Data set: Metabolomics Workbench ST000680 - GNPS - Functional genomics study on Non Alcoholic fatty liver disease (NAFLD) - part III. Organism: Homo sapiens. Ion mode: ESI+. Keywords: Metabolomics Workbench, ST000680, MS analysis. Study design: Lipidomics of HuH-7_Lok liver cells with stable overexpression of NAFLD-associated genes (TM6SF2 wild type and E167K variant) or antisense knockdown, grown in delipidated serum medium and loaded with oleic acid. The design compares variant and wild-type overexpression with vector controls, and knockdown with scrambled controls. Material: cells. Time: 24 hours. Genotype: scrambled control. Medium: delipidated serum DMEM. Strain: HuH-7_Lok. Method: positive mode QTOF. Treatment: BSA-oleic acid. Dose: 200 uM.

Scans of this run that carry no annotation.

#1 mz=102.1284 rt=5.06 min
57.0741:2 60.0470:100 60.0830:27 61.0712:1 74.0978:2 84.0850:2 102.1278:99

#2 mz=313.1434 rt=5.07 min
57.0331:5 58.0674:3 65.0449:3 72.0810:3 91.0552:74 121.0291:5 149.0233:100 152.1072:3 170.0843:3 170.1156:3 205.0858:60 212.1089:2 253.1527:4 313.1459:58

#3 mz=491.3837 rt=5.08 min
59.0628:100 101.1096:41 474.3194:73

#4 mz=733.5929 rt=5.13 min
184.0723:24 455.3189:3 548.4798:1 574.4864:4 592.4935:1 592.5215:2 675.5417:100 715.5221:2

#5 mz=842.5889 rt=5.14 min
184.0718:12 340.2864:2 341.2922:2 386.2736:2 388.2866:1 389.2917:1 784.5406:2 784.5720:2 806.5467:1 808.5503:2 808.5880:8 824.5731:22 825.5419:1 842.5889:100

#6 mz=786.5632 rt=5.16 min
184.0732:14 601.5078:1 627.5311:2 645.5386:2 701.4878:1 727.4570:1 727.5250:1 728.5208:51 768.5537:21 786.5701:100

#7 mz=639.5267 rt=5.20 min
223.0533:2 279.1162:2 280.1178:2 335.1712:2 336.1801:2 453.1160:2 454.1127:2 454.1343:2 509.1865:6 510.1848:14 565.2370:2 566.2477:14 622.3110:100 639.5272:13

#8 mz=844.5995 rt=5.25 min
184.0723:9 459.2430:2 460.2529:2 505.2323:2 506.2354:1 601.5126:2 724.5436:1 740.4997:2 786.5679:18 808.5936:1 810.5862:1 826.5199:1 826.5908:11 844.5938:100

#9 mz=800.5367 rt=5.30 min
184.0723:42 339.2928:3 341.3001:2 617.4504:8 623.5016:2 625.5139:3 641.5101:11 659.5278:3 682.4308:2 682.4541:2 741.4434:8 764.5239:2 766.5290:6 782.5641:100

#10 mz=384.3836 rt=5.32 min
81.0685:6 241.1960:5 258.2314:3 302.1417:16 338.3837:5 354.3702:24 366.3266:5 366.3806:21 367.1997:5 367.2722:2 367.3376:5 367.3638:10 367.3823:10 384.3816:100

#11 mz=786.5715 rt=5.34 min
184.0720:14 314.2736:1 339.2896:1 568.3421:1 599.5021:2 600.4982:3 601.5092:15 627.5292:4 645.5419:12 726.5178:1 728.5190:65 768.5501:4 786.5680:100

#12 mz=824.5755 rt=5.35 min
184.0729:5 522.3477:1 641.4587:1 641.5078:11 726.5059:2 742.4644:1 765.5007:11 766.5254:2 806.5552:4 824.5726:100

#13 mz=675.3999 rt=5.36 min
86.0977:2 124.9990:2 184.0725:100 267.2476:1 268.2584:2 323.3206:2 534.4557:1 673.3893:2 673.4955:2

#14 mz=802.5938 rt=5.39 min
184.0727:15 339.2893:1 643.5247:1 784.5801:16 800.0221:1 802.5898:100

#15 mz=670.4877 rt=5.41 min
119.0858:16 385.2926:2 519.3691:4 533.3546:3 653.4393:100

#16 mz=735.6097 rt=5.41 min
184.0725:22 313.2741:3 314.2767:2 339.2916:4 340.2891:4 549.4873:14 550.4875:100 576.5031:2 594.5167:3 677.5530:83 717.5449:1

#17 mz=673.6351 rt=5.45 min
236.2372:8 237.2408:6 264.2700:6 265.2715:5 322.3127:1 463.4699:2 474.4624:2 475.4755:5 477.4838:1 492.4696:4 493.4809:22 511.4839:2 655.5298:63 673.6328:100

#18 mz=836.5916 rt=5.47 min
184.0714:13 494.4937:13 512.5026:25 649.5242:3 650.5159:11 651.5280:46 704.5323:1 705.5123:2 705.5466:2 754.5368:3 768.4952:1 778.5405:85 818.5868:3 836.5891:100

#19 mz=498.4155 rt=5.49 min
109.1025:2 121.1032:1 137.0953:5 147.0773:1 149.0973:2 165.0895:63 183.0997:1 193.0838:24 211.0947:32 372.9744:3 463.3752:100 481.3694:1 481.3999:2 498.4161:47

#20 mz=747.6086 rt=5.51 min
184.0719:39 185.0773:3 311.2531:3 339.2865:7 575.5046:54 588.5125:3 606.5106:7 689.5571:100 711.4985:5 729.4772:3 729.5231:4 729.5693:6 729.6136:2 730.5356:9

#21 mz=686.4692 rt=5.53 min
113.1379:1 119.0871:1 149.0247:13 167.0316:4 184.0750:3 205.0884:4 279.1609:11 311.2487:1 311.2723:2 391.2843:24 545.4525:100

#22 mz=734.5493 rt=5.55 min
184.0733:10 185.0773:3 186.0786:3 187.0795:1 313.2726:1 339.2906:1 549.4850:27 575.5036:3 593.5125:5 676.5108:1 676.5385:1 716.5220:1 732.1988:1 734.5479:100

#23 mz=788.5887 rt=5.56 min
184.0732:14 603.5258:2 730.5366:100 788.5862:27

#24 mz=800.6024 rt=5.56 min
184.0728:39 339.2878:4 340.2926:3 363.2856:3 364.2916:2 496.3353:5 600.5127:2 627.5221:1 742.5339:12 782.5657:100 783.5359:1

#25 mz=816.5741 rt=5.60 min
184.0735:5 311.2568:2 337.2711:10 339.2877:100 363.2878:83 365.3037:11 600.5090:6 627.5278:11 731.5433:3 763.5242:17 781.5331:22 798.5914:4 799.5415:58 816.5663:79

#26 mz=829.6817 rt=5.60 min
184.0716:100 339.2875:36 340.2934:29 375.2855:20 376.2909:26 575.2700:9 710.4171:12 769.4888:25 770.4529:9 776.5361:11 794.5525:10 811.5983:95 812.5424:11 812.5677:10

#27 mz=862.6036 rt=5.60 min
184.0710:11 520.5108:2 538.5025:1 538.5232:3 602.5204:7 731.5283:3 731.5595:2 804.5490:100 862.6017:35

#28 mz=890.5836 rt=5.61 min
327.2865:3 339.2889:1 385.2709:5 391.3176:8 613.5160:100 837.5411:1 855.5393:3 873.5411:17 890.5764:26

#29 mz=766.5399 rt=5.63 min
184.0723:11 313.2725:31 339.2886:32 341.3020:2 577.5136:5 623.5004:2 625.5186:7 708.5360:1 713.5062:4 730.5339:3 731.5221:8 749.5304:19 752.5284:3 766.5367:100

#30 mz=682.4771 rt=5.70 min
157.1000:1 203.1837:2 224.2451:1 237.2250:2 269.2239:1 322.2109:13 361.2746:37 396.2632:1 484.2820:3 541.4438:2 541.4631:7 664.4824:1 665.4797:2 682.4736:100

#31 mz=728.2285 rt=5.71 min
184.0729:100 185.0796:8 476.2916:4 542.4915:14 569.4463:3 587.5071:5 666.4783:21 669.4883:4 693.4448:7 703.5649:17 703.5953:7 719.5335:6 725.5530:51 726.4900:7

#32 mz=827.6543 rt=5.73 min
184.0733:18 185.0762:1 768.4692:1 768.5471:1 769.5519:6 809.5813:12 827.6546:100

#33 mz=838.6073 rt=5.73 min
184.0730:10 578.5175:1 653.5381:2 780.5506:100 838.5989:29

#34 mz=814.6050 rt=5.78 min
184.0733:12 629.5414:2 756.5525:100 814.6028:31

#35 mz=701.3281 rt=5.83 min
184.0730:54 520.4870:6 521.5131:11 560.4726:100 560.5043:10 575.4925:49 575.5253:28 683.5807:4

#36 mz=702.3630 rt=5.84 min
184.0729:100 185.0980:2 522.5051:3 547.4501:6 559.4607:3 561.4868:16 575.5142:2 576.4912:7 576.5127:16 685.5666:27

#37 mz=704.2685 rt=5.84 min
86.0981:3 125.0002:7 166.0628:1 184.0731:100 185.0758:35 685.5621:2 686.5662:11 702.3253:5

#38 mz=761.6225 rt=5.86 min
184.0732:22 576.5037:4 620.5313:2 703.5715:100

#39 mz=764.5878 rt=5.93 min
184.0733:16 579.5247:3 623.4976:7 706.5361:100 764.5834:28

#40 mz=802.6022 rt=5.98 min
184.0732:20 219.1746:3 220.1776:1 339.2893:2 340.2934:1 365.3047:1 366.3093:1 603.5317:4 661.5146:1 744.5518:95 766.5449:2 784.5735:4 785.5343:2 802.5917:100

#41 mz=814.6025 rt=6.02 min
184.0735:11 342.3095:2 343.3152:1 627.5248:3 627.5574:1 628.5337:8 629.5388:36 673.5150:3 756.5502:100

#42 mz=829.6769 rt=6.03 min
184.0742:23 629.5483:2 646.4563:1 646.4832:10 733.5681:2 756.5479:1 770.4785:9 770.5491:2 771.5287:2 771.5598:7 771.5828:7 811.5748:2 811.5963:2 829.6728:100

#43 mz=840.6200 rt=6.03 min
184.0740:11 651.5366:2 655.5634:1 655.5814:1 757.5560:3 782.5665:100 823.5424:2 840.6207:28

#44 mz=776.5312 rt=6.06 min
184.0726:5 251.2329:1 361.2682:1 385.2629:1 577.5120:2 591.5284:10 603.5380:1 604.5323:21 635.4949:60 718.5942:1 732.5615:1 758.5641:1 770.5306:1 776.5270:100

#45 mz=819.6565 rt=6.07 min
184.0729:11 339.2904:2 340.2936:2 365.3014:2 730.2119:1 732.5451:100 734.5519:2 761.5800:2 766.5394:6 784.5457:2 802.5629:3

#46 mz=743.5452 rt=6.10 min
184.0723:24 549.4799:2 560.4669:4 571.4733:10 600.5092:3 602.5087:11 684.4569:6 695.4530:10 695.4880:2 706.5831:2 727.5588:2 732.5496:96 733.5519:4 743.5424:100

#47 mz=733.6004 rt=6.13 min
86.0979:4 125.0000:11 166.0623:2 184.0725:100 184.8557:2 184.9616:6 185.0750:43 477.3138:2 479.3323:1 495.3277:1 496.3378:3 497.3404:4 550.4885:3 731.2162:16

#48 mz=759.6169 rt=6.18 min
86.0979:4 125.0002:9 184.0725:100 184.9620:5 185.0751:41 495.3256:2 523.3564:3 576.5024:3 757.1467:17

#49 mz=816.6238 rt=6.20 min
184.0731:12 631.5554:3 675.5198:1 733.5535:1 758.5658:100 816.6152:25

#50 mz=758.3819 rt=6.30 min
86.0977:4 125.0000:10 166.0630:2 184.0724:100 184.8560:6 184.9614:7 185.0663:3 185.1670:6 494.3215:3 496.3368:3 520.3372:3 522.3528:4 575.4979:3 756.1487:21

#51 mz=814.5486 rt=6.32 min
341.3008:2 363.2902:1 385.2746:2 629.5471:97 673.5159:22 754.4878:1 784.5862:2 814.5466:100

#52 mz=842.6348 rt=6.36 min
184.0729:12 759.5673:2 784.5812:100 842.6291:23

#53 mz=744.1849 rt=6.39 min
184.0719:100 185.0687:12 313.2738:37 547.4774:11 575.4957:24 599.4817:14 599.5027:28 600.4941:12 601.5097:69 602.5168:96 602.5496:13 603.5150:67 603.5422:26 740.5156:13

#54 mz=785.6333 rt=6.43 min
86.0979:3 124.9999:8 184.0724:100 185.0748:42 783.0759:15

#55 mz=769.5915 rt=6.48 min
184.0726:2 339.2881:3 340.2932:5 341.2952:5 342.2989:2 580.5332:7 625.5125:2 626.5215:24 627.5234:23 628.5275:100

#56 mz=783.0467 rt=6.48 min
125.0004:4 166.0623:2 184.0733:100 185.0753:2 577.5107:2 734.5743:2 735.5547:5 736.5744:3 780.0389:3 780.5294:6 783.0434:2

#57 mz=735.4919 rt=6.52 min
86.0980:4 125.0001:10 166.0631:2 184.0727:100 184.8555:3 184.9623:6 185.0753:40 478.3283:2 479.3328:3 496.3394:4 497.3430:6 552.5056:3 733.2254:16

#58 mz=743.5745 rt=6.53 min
184.0723:1 601.5186:12 602.5214:100 734.5704:2 735.5700:2

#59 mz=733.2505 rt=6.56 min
124.9994:3 184.0719:100 185.0755:15 186.0769:2 592.5256:3

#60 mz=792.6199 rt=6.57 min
184.0719:14 365.3020:3 606.5556:1 607.5556:6 651.5309:100 734.5623:27

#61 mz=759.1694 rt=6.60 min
125.0002:3 184.0726:100 185.0759:10 617.5162:2 734.5781:4 735.5553:2 735.5842:2 756.5287:4 757.1483:3 757.5604:3

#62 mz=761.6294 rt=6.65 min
86.0978:5 124.9998:11 166.0624:2 184.0723:100 184.8567:7 184.9612:6 185.0747:42 496.3386:3 497.3420:5 505.3467:2 523.3564:2 578.5206:4 759.1583:25

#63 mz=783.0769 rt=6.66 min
146.9830:15 184.0716:46 577.5164:18 599.4951:85 600.4980:36 723.4902:100 724.4651:14 724.4995:26 760.5832:54 760.6183:18 761.5875:75 762.5751:22 762.6038:22 763.6072:10

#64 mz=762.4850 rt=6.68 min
86.0977:2 124.9996:6 184.0724:100 185.0754:53 186.0771:27 760.1545:11

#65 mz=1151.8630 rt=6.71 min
184.0735:18 748.5804:53 760.5894:100 761.5861:53 782.5646:49 782.5931:24 783.5945:14 786.5439:11 786.5784:14 786.6097:26 787.5695:11 787.5991:14 810.6274:62 1151.8461:70

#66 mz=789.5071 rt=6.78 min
124.9994:3 184.0726:100 185.0757:45 186.0772:32 187.0798:4 787.0848:6

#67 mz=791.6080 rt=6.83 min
184.0715:7 185.0750:3 186.0756:4 187.0803:2 605.5427:2 606.5511:17 628.5338:1 650.5203:8 651.5314:8 748.4999:3 774.6022:3 786.5962:3 787.6030:2 791.6090:100

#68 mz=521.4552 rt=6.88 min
236.2345:8 237.2392:5 252.2664:13 253.2702:7 255.2538:2 256.2639:3 264.2678:80 265.2715:100 282.2799:11 283.2823:12 491.5012:5 503.5019:26 519.7814:5 519.8608:5

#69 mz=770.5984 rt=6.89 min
339.2878:4 340.2915:6 341.2955:4 627.5311:11 628.5358:18 629.5385:100

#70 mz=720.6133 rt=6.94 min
125.0001:2 184.0725:100 577.5207:7 578.5206:11 579.5223:74 718.2966:2

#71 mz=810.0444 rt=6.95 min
124.9992:2 184.0729:100 185.0795:1 626.5230:2 627.5261:2 808.0084:1 810.0463:4

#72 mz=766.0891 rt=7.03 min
164.0066:5 184.0741:7 185.0738:4 186.0736:4 339.2838:7 580.5274:5 603.5273:8 603.5576:3 624.5029:4 625.5189:100 627.5218:3 627.5449:3 723.4901:16 749.4999:2

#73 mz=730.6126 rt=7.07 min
184.0733:33 266.2870:4 284.2928:9 365.2667:2 367.3006:3 385.2735:2 532.5400:3 550.5518:57 568.5663:100 589.5114:21 615.5139:4 712.5190:3 712.5684:4 713.5637:3

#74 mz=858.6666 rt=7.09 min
184.0733:11 629.5430:2 630.5389:3 675.5283:5 771.5730:3 799.5222:4 800.6069:100 858.6560:18

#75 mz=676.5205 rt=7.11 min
279.2588:3 282.2707:2 285.2331:2 313.2711:52 339.2867:2 364.2617:29 392.2871:4 436.2855:5 492.3471:2 506.3488:3 535.5094:4 658.5302:4 658.5840:2 676.5248:100

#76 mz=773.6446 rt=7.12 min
184.0731:98 185.0772:10 604.5366:5 629.5472:6 630.5517:22 631.5536:18 632.5584:100 725.5093:4 762.5959:36

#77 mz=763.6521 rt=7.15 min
86.0981:3 125.0004:7 184.0728:100 185.0757:42 525.3729:2 580.5364:2 761.1641:13

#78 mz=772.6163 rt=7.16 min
184.0732:19 603.5305:1 629.5504:9 630.5494:16 631.5562:100 754.6152:2

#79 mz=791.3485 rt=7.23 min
125.0000:3 184.0733:100 185.0763:40 186.0777:26 187.0811:3 789.0959:5

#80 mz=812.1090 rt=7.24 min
86.0975:1 125.0006:2 184.0734:100 185.0764:1 628.5340:2 752.5240:2 793.6528:1 810.0207:3 810.5902:1

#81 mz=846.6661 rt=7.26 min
184.0730:10 705.5754:9 788.6132:100 846.6617:23

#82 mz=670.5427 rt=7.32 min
251.2384:4 293.2254:4 311.2385:6 325.2733:50 349.2783:3 385.2767:22 411.3094:3 523.4683:7 635.4882:6 635.5150:4 635.6008:8 652.6306:4 653.5121:21 670.5392:100

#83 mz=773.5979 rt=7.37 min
184.0734:23 342.3091:2 343.3123:1 630.5511:8 631.5590:13 632.5659:100

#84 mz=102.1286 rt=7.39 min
58.0683:2 60.0470:87 60.0837:22 61.0673:3 84.0838:2 102.1286:100

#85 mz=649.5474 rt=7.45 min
59.0652:9 264.2632:4 265.2728:10 325.2818:5 328.2976:5 413.2791:5 438.4034:5 548.5391:12 548.5502:6 613.6166:14 631.6112:14 631.6337:18 632.5306:7 649.5561:100

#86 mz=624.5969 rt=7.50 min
325.2668:14 326.2732:11 327.2842:13 337.2719:7 338.2723:8 339.2856:13 340.2896:16 341.2942:14 353.2967:4 519.4351:6 588.5099:7 589.5099:100 606.5469:5 607.5121:28

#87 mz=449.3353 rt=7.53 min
59.0638:45 449.3390:100

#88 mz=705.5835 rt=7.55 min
184.0722:43 257.2451:5 295.3184:6 307.3028:5 308.3052:6 313.2715:100 314.2771:85 341.3026:4 342.3070:6 392.2881:45 393.2950:60 436.2809:7 564.5398:56 687.5587:10

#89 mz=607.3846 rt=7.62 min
327.0778:4 383.1393:8 439.2039:18 495.2620:57 551.3278:43 589.5602:1 607.3876:100

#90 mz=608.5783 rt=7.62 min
309.2440:7 311.2623:8 327.0800:8 328.0838:9 339.2883:49 384.1456:18 439.2071:15 440.2037:34 495.2579:23 496.2679:93 552.3306:100 573.4764:50 575.4993:7 591.4877:8

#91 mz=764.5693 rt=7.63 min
101.1073:1 102.1283:9 184.0717:2 185.0757:1 495.2672:4 551.3283:6 579.5392:2 607.3914:10 616.5255:1 623.5096:1 663.4509:28 764.5737:100
